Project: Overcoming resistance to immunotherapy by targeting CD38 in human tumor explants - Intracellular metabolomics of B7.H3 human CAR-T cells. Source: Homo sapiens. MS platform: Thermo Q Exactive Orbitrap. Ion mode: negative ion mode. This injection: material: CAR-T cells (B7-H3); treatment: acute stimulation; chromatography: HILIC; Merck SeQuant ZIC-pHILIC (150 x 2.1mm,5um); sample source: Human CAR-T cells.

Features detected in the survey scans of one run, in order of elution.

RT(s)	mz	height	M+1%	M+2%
703	162.960	2.7e5	-	-
703	301.020	2.3e5	-	-
705	265.056	7.2e5	11	-
705	246.025	6.1e5	-	-
705	183.041	3.9e5	-	-
705	291.035	3.8e5	-	-
705	173.957	3.4e5	-	-
705	227.030	3.2e5	-	-
705	451.072	3.2e5	20	-
705	315.035	1.6e5	-	-
706	317.062	4.0e5	-	-
706	309.046	3.9e5	-	-
706	291.087	3.0e5	-	-
706	298.913	2.9e5	-	-
706	343.030	2.7e5	-	-
706	257.924	2.1e5	-	-
706	367.051	2.1e5	-	-
706	228.931	1.8e5	-	-
706	320.895	1.7e5	-	-
706	280.902	1.5e5	-	-
707	313.019	6.7e5	14	-
707	194.905	6.3e5	-	-
707	276.931	3.8e5	-	-
707	384.066	3.7e5	-	-
707	205.035	3.2e5	-	-
707	199.969	2.4e5	-	-
707	194.939	2.3e5	-	-
707	461.057	2.0e5	-	-
707	272.882	1.9e5	-	-
707	154.998	1.9e5	-	-
707	406.902	1.6e5	-	-
707	361.041	1.6e5	-	-
708	233.030	5.4e5	-	-
708	336.898	5.4e5	24	16
708	113.024	4.7e5	-	-
708	477.069	3.5e5	23	-
708	221.030	3.4e5	-	-
708	263.041	2.8e5	-	-
708	267.035	1.7e5	-	-
708	290.099	1.6e5	-	-
708	94.993	1.6e5	-	-
708	358.880	1.6e5	-	-
708	318.094	1.5e5	-	-
709	305.051	1.3e6	12	-
709	157.014	6.7e5	-	-
709	468.958	6.1e5	26	-
709	269.014	5.9e5	-	-
709	251.003	2.6e5	-	-
709	494.954	2.1e5	-	-
709	268.017	1.8e5	-	-
709	372.970	1.7e5	-	-
709	467.961	1.5e5	-	-
710	187.024	5.7e5	-	-
710	231.014	3.3e5	-	-
710	175.025	3.1e5	-	-
710	168.981	2.7e5	-	-
710	279.035	2.4e5	-	-
710	416.977	2.2e5	-	-
710	235.026	2.2e5	-	-
710	381.078	1.7e5	-	-
712	363.068	4.1e5	-	-
712	85.029	4.0e5	-	-
712	174.004	2.9e5	-	-
712	340.930	2.9e5	-	-
712	398.967	2.6e5	-	-
713	138.987	7.1e5	-	-
713	262.953	4.4e5	-	-
713	204.014	3.7e5	-	-
713	166.975	2.7e5	-	-
713	229.082	2.6e5	-	-
713	88.984	2.6e5	-	-
713	151.051	1.6e5	-	-
714	345.057	1.1e6	16	-
714	321.007	3.8e5	-	-
714	150.962	3.2e5	-	-
715	614.149	4.9e5	-	-
715	303.999	3.6e5	-	-
715	301.067	2.7e5	-	-
715	639.135	2.5e5	-	-
715	432.984	1.9e5	-	-
715	88.996	1.7e5	-	-
716	233.010	5.8e5	-	-
716	126.944	2.4e5	-	-
716	306.570	2.2e5	-	-
716	400.983	1.9e5	-	-
716	320.006	1.9e5	-	-
716	361.021	1.8e5	-	-
716	397.984	1.7e5	-	-
716	148.967	1.5e5	-	-
717	306.014	1.2e6	-	-
717	88.990	9.1e5	-	-
717	308.072	8.1e5	-	-
717	263.021	6.9e5	-	-
717	611.146	6.4e5	24	-
717	211.976	3.4e5	-	-
717	120.976	3.4e5	-	-
717	272.943	3.1e5	-	-
717	158.009	2.2e5	-	-
717	178.983	2.0e5	-	-
717	342.923	1.8e5	-	-
717	220.950	1.6e5	-	-
719	90.992	1.1e6	-	-
719	226.932	1.1e6	-	-
719	88.985	9.3e5	-	-
719	202.941	6.8e5	-	-
719	128.968	5.5e5	-	-
719	114.984	4.8e5	-	-
719	236.968	4.4e5	-	-
719	212.976	4.4e5	-	-
719	289.000	4.0e5	-	-
719	244.971	3.9e5	-	-
719	88.992	3.8e5	-	-
719	137.991	3.3e5	-	-
719	322.949	3.2e5	-	-
719	263.949	3.0e5	-	-
719	454.871	2.9e5	-	-
719	200.952	2.8e5	-	-
719	251.961	2.4e5	-	-
719	308.953	2.4e5	-	-
719	400.926	2.3e5	-	-
719	88.979	2.2e5	-	-
719	235.972	2.1e5	-	-
719	186.964	2.0e5	-	-
719	201.968	2.0e5	-	-
719	312.929	2.0e5	-	-
719	113.988	1.7e5	-	-
719	420.901	1.7e5	-	-
719	228.921	1.6e5	-	-
720	192.961	1.4e6	-	-
720	281.960	1.3e6	-	-
720	264.946	1.1e6	-	-
720	88.991	1.1e6	-	-
720	221.938	1.1e6	-	-
720	211.971	1.0e6	-	-
720	212.969	7.3e5	-	-
720	131.998	6.9e5	-	-
720	91.022	5.4e5	-	-
720	203.983	5.3e5	-	-
720	149.954	3.9e5	-	-
720	504.927	3.5e5	26	-
720	89.010	3.2e5	-	-
720	216.939	2.8e5	-	-
720	238.949	2.7e5	-	-
720	88.965	2.6e5	-	-
720	88.997	2.4e5	-	-
720	306.925	2.3e5	-	-
720	186.969	2.2e5	-	-
720	588.074	1.9e5	-	-
720	277.000	1.9e5	-	-
720	144.945	1.9e5	-	-
720	375.029	1.8e5	-	-
720	332.956	1.8e5	-	-
720	88.978	1.8e5	-	-
720	333.026	1.7e5	-	-
720	424.906	1.5e5	-	-
721	138.987	1.3e6	-	-
721	271.938	1.3e6	-	-
721	392.923	8.3e5	-	-
721	349.915	5.9e5	10	-
721	197.957	5.9e5	-	-
721	402.925	3.2e5	19	-
721	288.966	2.6e5	-	-
721	402.995	2.5e5	-	-
721	128.980	2.0e5	-	-
721	261.005	1.9e5	-	-
721	328.916	1.6e5	-	-
722	76.970	1.5e6	-	-
722	312.942	1.3e6	-	-
722	314.945	1.1e6	-	-
722	96.977	8.6e5	-	-
722	272.935	7.9e5	-	-
722	424.919	7.8e5	-	-
722	313.949	5.4e5	-	-
722	191.965	3.5e5	-	-
722	594.925	2.2e5	-	-
722	390.036	1.7e5	-	-
722	275.017	1.6e5	-	-
723	95.980	1.1e6	-	-
723	347.920	8.0e5	-	-
723	648.875	4.7e5	-	-
723	536.897	3.6e5	-	-
723	384.937	2.6e5	-	-
723	410.934	2.3e5	-	-
723	440.893	1.8e5	-	-
723	94.977	1.6e5	-	-
724	426.893	6.2e5	20	-
724	391.926	5.5e5	-	-
724	469.903	3.1e5	-	-
724	199.953	2.4e5	-	-
724	393.923	2.2e5	-	-
724	548.876	2.1e5	-	-
724	664.849	1.7e5	-	-
726	442.017	6.3e5	-	-
726	391.032	6.3e5	15	-
726	350.912	3.5e5	-	-
726	443.907	3.4e5	-	-
726	244.929	1.7e5	-	-
727	444.904	1.1e6	24	27
727	96.960	1.0e6	-	-
727	262.953	4.1e5	-	-
727	340.930	3.6e5	-	-
727	185.009	2.1e5	-	-
728	470.900	6.1e5	28	-
729	208.937	4.7e5	-	-
729	105.019	2.3e5	-	-
729	216.934	1.6e5	-	-
730	118.942	1.0e6	-	-
730	204.999	7.0e5	-	-
730	351.037	3.3e5	-	-
730	389.985	2.7e5	-	-
732	217.035	1.1e6	7	-
732	216.909	1.1e6	-	-
732	272.040	1.1e6	13	-
732	330.892	2.4e5	-	-
732	391.018	2.4e5	-	-
733	252.914	1.4e6	-	-
733	293.051	1.1e6	12	-
733	194.927	9.0e5	-	-
733	174.937	6.0e5	-	-
733	140.983	5.4e5	-	-
733	270.925	5.0e5	-	-
733	275.040	4.9e5	12	-
733	138.970	4.7e5	-	-
733	98.956	4.3e5	-	-
733	218.944	3.9e5	-	-
733	348.902	3.8e5	-	-
733	443.024	2.0e5	-	-
733	260.873	1.8e5	-	-
733	203.056	1.8e5	-	-
734	133.014	1.1e6	-	-
734	99.009	5.7e5	-	-
734	158.934	2.3e5	-	-
734	409.042	1.6e5	-	-
735	450.948	1.1e6	22	11
735	85.029	3.3e5	-	-
735	360.970	2.1e5	-	-
736	449.951	3.1e5	-	-
736	94.993	1.8e5	-	-
737	481.977	7.4e5	11	-
737	528.924	1.7e5	-	-
740	87.009	8.5e5	-	-
740	161.009	2.6e5	-	-
740	302.928	1.6e5	-	-
741	387.057	5.3e5	-	-
741	170.993	4.5e5	-	-
741	251.469	1.9e5	-	-
741	318.046	1.8e5	-	-
743	127.003	5.2e5	-	-
743	191.011	2.7e5	-	-
745	216.981	5.6e5	7	16
745	205.035	2.0e5	-	-
745	343.030	1.6e5	-	-
746	177.004	8.6e5	6	-
746	207.014	7.7e5	7	-
746	163.025	6.8e5	-	-
746	310.988	5.4e5	-	-
746	388.965	4.3e5	17	-
746	604.070	1.7e5	-	-
747	95.980	9.0e5	-	-
747	280.977	4.0e5	-	-
747	358.955	3.9e5	16	-
747	391.052	1.9e5	-	-
747	429.067	1.8e5	-	-
747	227.019	1.8e5	-	-
747	103.999	1.7e5	-	-
748	360.068	2.7e5	-	-
748	215.019	2.3e5	-	-
749	259.045	8.3e5	-	-
749	365.036	7.6e5	15	-
749	277.056	6.4e5	11	-
749	181.014	3.5e5	-	-
749	259.920	1.9e5	-	-
750	381.048	6.1e5	14	-
750	337.041	4.7e5	12	-
750	131.082	3.5e5	-	-
750	201.040	1.9e5	-	-
750	380.052	1.8e5	-	-
750	277.020	1.7e5	-	-
752	453.088	3.4e5	-	-
752	169.014	2.7e5	-	-
752	199.024	2.1e5	-	-
752	449.057	1.5e5	-	-
753	335.062	4.4e5	-	-
753	229.035	2.1e5	-	-
753	370.869	1.8e5	-	-
753	247.045	1.7e5	-	-
754	145.014	4.0e5	-	-
754	142.998	2.8e5	-	-
755	206.030	2.3e5	-	-
755	197.009	1.6e5	-	-
756	382.062	4.8e5	14	-
756	307.030	2.4e5	-	-
758	258.920	9.5e5	-	-
758	363.037	2.8e5	-	-
758	468.958	1.6e5	-	-
759	331.030	6.2e5	16	-
759	247.009	2.9e5	-	-
759	124.988	2.3e5	-	-
759	493.064	1.6e5	-	-
760	135.945	2.5e5	-	-
760	170.997	2.3e5	-	-
761	358.041	4.3e5	19	-
761	291.035	3.5e5	-	-
761	349.041	2.8e5	-	-
761	263.040	2.1e5	-	-
762	272.883	6.4e5	-	-
763	195.905	2.2e5	-	-
765	208.934	2.7e5	-	-
767	154.965	3.3e5	-	-
767	273.025	3.0e5	-	-
767	194.939	2.9e5	-	-
767	303.035	2.4e5	-	-
767	354.960	2.0e5	-	-
767	301.020	1.9e5	-	-
767	318.023	1.8e5	-	-
767	276.982	1.7e5	-	-
767	335.025	1.5e5	-	-
768	273.882	1.5e5	-	-
769	185.009	1.8e5	-	-
771	359.025	1.1e6	17	-
771	182.993	2.4e5	-	-
772	281.052	5.9e5	-	-
772	357.010	5.5e5	17	-
772	289.020	2.1e5	-	-
772	201.004	1.8e5	-	-
773	307.064	4.0e5	-	-
773	115.999	2.3e5	-	-
774	94.993	2.0e5	-	-
778	261.025	1.3e6	-	-
779	521.983	7.2e5	12	-
779	543.950	2.9e5	26	17
779	94.993	1.9e5	-	-
780	134.993	1.9e5	-	-
780	138.965	1.7e5	-	-
781	238.967	3.5e5	-	-
783	189.040	2.0e5	-	-
783	446.903	1.9e5	23	-
783	368.925	1.9e5	19	-
783	298.020	1.8e5	-	-
785	116.987	1.7e5	-	-
787	116.978	1.6e5	-	-
790	118.987	2.5e5	-	-
792	381.031	6.0e5	13	-
792	94.993	2.0e5	-	-
798	240.053	6.1e5	-	-
798	361.041	4.5e5	12	-
799	257.924	2.6e5	-	-
799	149.027	2.2e5	-	-
803	231.014	1.4e6	10	-
803	321.046	4.4e5	12	-
803	273.025	2.6e5	-	-
803	213.004	1.7e5	-	-
804	159.030	9.9e5	7	-
804	187.996	2.3e5	-	-
806	204.999	7.7e5	8	-
806	99.009	3.8e5	-	-
806	240.870	1.8e5	-	-
807	245.030	2.1e5	-	-
810	94.993	2.3e5	-	-
812	390.981	3.4e5	-	-
812	185.009	2.5e5	-	-
812	303.035	2.2e5	-	-
813	145.098	9.6e5	7	-
813	124.988	8.9e5	8	-
813	100.985	8.6e5	-	-
813	161.009	8.4e5	7	-
813	288.949	5.0e5	-	-
813	242.961	3.0e5	-	-
813	163.025	2.2e5	-	-
813	349.041	1.6e5	-	-
814	319.063	2.8e5	-	-
816	327.077	3.6e5	13	-
816	366.927	1.8e5	-	-
817	277.020	3.7e5	-	-
817	103.003	2.1e5	-	-
818	153.112	1.4e6	-	-
819	217.035	6.8e5	8	-
819	233.030	5.0e5	9	-
823	279.035	2.0e5	-	-
824	145.014	8.1e5	8	-
824	240.051	4.1e5	-	-
824	342.044	1.6e5	-	-
825	292.977	7.9e5	6	-
825	115.003	5.3e5	-	-
825	117.019	2.6e5	-	-
825	369.959	2.1e5	-	-
825	502.013	2.0e5	24	-
825	291.981	1.9e5	-	-
825	424.036	1.6e5	-	-
826	370.955	7.6e5	11	7
827	448.932	1.7e5	-	-
831	135.945	3.3e5	-	-
834	198.988	2.4e5	-	-
834	319.030	2.3e5	-	-
834	335.025	1.9e5	-	-
837	192.069	2.1e5	-	-
837	275.040	2.0e5	-	-
839	94.993	2.7e5	-	-
844	467.141	3.0e5	30	-
845	195.086	1.5e6	6	-
